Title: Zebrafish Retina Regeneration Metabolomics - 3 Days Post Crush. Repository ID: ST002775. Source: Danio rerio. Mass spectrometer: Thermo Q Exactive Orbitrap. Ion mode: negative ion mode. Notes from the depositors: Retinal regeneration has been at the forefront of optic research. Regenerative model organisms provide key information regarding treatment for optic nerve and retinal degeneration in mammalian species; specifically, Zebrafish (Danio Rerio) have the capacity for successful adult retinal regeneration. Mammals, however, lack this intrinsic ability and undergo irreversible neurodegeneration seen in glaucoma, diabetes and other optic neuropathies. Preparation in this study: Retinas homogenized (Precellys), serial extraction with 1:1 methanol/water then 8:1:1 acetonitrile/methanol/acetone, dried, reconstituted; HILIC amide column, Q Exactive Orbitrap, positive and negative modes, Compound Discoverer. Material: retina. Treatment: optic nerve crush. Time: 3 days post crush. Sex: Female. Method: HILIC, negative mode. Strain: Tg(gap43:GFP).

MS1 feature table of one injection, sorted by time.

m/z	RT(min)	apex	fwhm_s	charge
217.119	6.13	2.0e5	13	-
545.254	6.13	1.8e5	6	-
154.027	6.13	1.8e5	4	-
676.324	6.13	1.7e5	5	-
110.035	6.13	1.5e5	5	-
144.077	6.13	1.4e5	5	-
449.120	6.13	1.2e5	5	-
75.008	6.15	7.8e5	43	-
370.039	6.15	5.1e5	4	-
185.012	6.15	5.0e5	40	1
436.166	6.15	5.0e5	6	1
290.021	6.15	3.3e5	4	-
131.058	6.15	2.4e5	5	-
308.087	6.15	2.0e5	5	-
263.041	6.15	1.9e5	7	-
365.117	6.15	1.6e5	4	-
173.093	6.15	1.5e5	6	-
293.972	6.15	1.2e5	4	-
215.040	6.15	1.1e5	7	-
136.107	6.17	1.5e6	14	-
239.077	6.17	9.6e5	4	-
269.088	6.17	6.7e5	4	-
241.092	6.17	5.9e5	4	-
103.039	6.17	5.2e5	31	-
129.055	6.17	4.4e5	27	-
242.076	6.17	4.3e5	5	-
211.039	6.17	4.2e5	5	-
179.056	6.17	4.2e5	4	-
101.023	6.17	4.0e5	7	-
157.061	6.17	1.9e5	4	-
187.024	6.17	1.3e5	5	-
294.069	6.17	1.3e5	4	-
323.096	6.17	1.2e5	4	-
188.020	6.17	1.1e5	7	-
286.061	6.19	1.8e6	5	1
252.066	6.19	8.6e5	5	-
262.006	6.19	8.5e5	12	-
182.009	6.19	6.6e5	4	-
215.033	6.19	6.2e5	4	-
184.028	6.19	5.1e5	12	-
